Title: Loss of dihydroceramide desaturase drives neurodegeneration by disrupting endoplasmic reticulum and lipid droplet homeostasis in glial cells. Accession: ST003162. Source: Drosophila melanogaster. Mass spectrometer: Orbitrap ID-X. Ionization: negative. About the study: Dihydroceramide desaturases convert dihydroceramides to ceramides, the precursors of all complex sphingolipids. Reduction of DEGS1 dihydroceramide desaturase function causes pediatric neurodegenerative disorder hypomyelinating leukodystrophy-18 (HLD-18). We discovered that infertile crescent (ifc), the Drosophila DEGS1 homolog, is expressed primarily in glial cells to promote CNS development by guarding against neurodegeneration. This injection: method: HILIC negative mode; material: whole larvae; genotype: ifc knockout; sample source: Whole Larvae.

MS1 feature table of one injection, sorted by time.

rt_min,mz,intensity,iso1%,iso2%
12.24,128.035,8.6e4,-,-
12.24,118.958,8.3e4,-,-
12.25,118.958,8.0e4,-,-
12.25,83.025,3.9e4,-,-
12.25,398.792,2.4e4,-,-
12.26,236.861,1.9e5,2,-
12.28,198.905,1.6e5,-,-
12.28,276.854,1.4e5,-,-
12.28,154.915,6.8e4,-,-
12.28,358.799,4.1e4,-,-
12.28,464.764,2.7e4,-,-
12.28,292.828,2.4e4,-,-
12.28,200.903,2.4e4,-,-
12.28,480.738,1.3e4,-,-
12.29,178.934,1.3e5,-,-
12.29,114.980,5.2e4,-,-
12.29,238.859,4.2e4,-,-
12.29,141.021,3.4e4,-,-
12.31,144.975,1.3e5,-,-
12.31,382.818,2.4e4,-,-
12.32,141.021,3.6e4,-,-
12.33,212.913,4.2e4,-,-
12.34,128.035,8.1e4,-,-
12.37,91.022,1.1e5,-,-
12.37,118.958,5.6e4,-,-
12.37,114.056,4.4e4,-,-
12.37,119.025,2.6e4,-,-
12.38,156.946,1.1e5,-,-
12.41,144.975,7.4e4,-,-
12.41,178.051,6.9e4,-,-
12.45,156.946,1.2e5,-,-
12.47,116.072,1.8e4,-,-
12.48,98.025,2.9e4,-,-
12.48,157.052,1.5e4,-,-
12.50,74.025,2.3e4,-,-
12.50,92.025,1.6e4,-,-
12.51,128.035,7.8e4,-,-
12.52,182.931,5.9e4,-,-
12.52,196.939,5.6e4,-,-
12.52,112.052,3.9e4,-,-
12.54,100.986,1.6e5,-,-
12.55,112.986,1.4e4,-,-
12.56,93.001,3.3e4,-,-
12.56,157.052,1.6e4,-,-
12.57,116.072,2.1e4,-,-
12.62,116.960,1.6e5,-,-
12.62,94.981,1.6e5,-,-
12.62,196.939,5.5e4,-,-
12.62,112.986,1.4e4,-,-
12.63,97.041,3.9e4,-,-
12.65,94.981,1.6e5,-,-
12.67,128.035,8.7e4,-,-
12.67,92.025,1.7e4,-,-
12.67,157.052,1.6e4,-,-
12.68,93.001,3.7e4,-,-
12.69,101.024,1.6e4,5,-
12.70,103.040,3.5e4,-,-
12.72,156.946,1.7e5,-,-
12.72,196.939,4.8e4,-,-
12.72,123.902,1.8e4,-,-
12.73,94.981,1.6e5,-,-
12.73,116.960,1.3e5,-,-
12.73,112.986,1.6e4,-,-
12.74,94.981,1.5e5,-,-
12.77,112.052,4.2e4,-,-
12.79,119.025,3.0e4,-,-
12.83,93.001,3.8e4,-,-
12.83,138.031,1.5e4,-,-
12.85,130.087,4.9e4,-,-
12.85,135.045,3.6e4,-,-
12.86,91.022,1.3e5,-,-
12.86,98.025,3.7e4,-,-
12.86,103.040,3.6e4,-,-
12.86,113.036,2.5e4,-,-
12.87,157.052,1.9e4,-,-
12.87,101.024,1.8e4,-,-
12.90,94.981,1.7e5,-,-
12.90,92.025,1.8e4,-,-
12.91,82.030,2.4e4,-,-
12.92,94.981,1.6e5,-,-
12.92,113.036,2.5e4,-,-
12.92,112.986,1.6e4,-,-
12.93,156.946,1.9e5,-,-
12.95,91.022,1.3e5,-,-
12.95,123.902,1.9e4,-,-
12.96,119.025,3.1e4,-,-
12.97,116.960,4.6e4,-,-
12.97,82.030,2.5e4,-,-
12.97,157.052,1.9e4,-,-
12.98,112.052,4.6e4,-,-
12.99,128.035,9.1e4,-,-
13.00,91.030,4.3e4,-,-
13.00,87.009,1.3e4,-,-
13.01,94.981,1.7e5,-,-
13.01,113.036,2.5e4,-,-
13.01,112.986,1.6e4,-,-
13.04,91.022,1.3e5,-,-
13.04,178.051,8.6e4,-,-
13.04,135.045,3.8e4,-,-
13.08,88.040,9.4e4,4,-
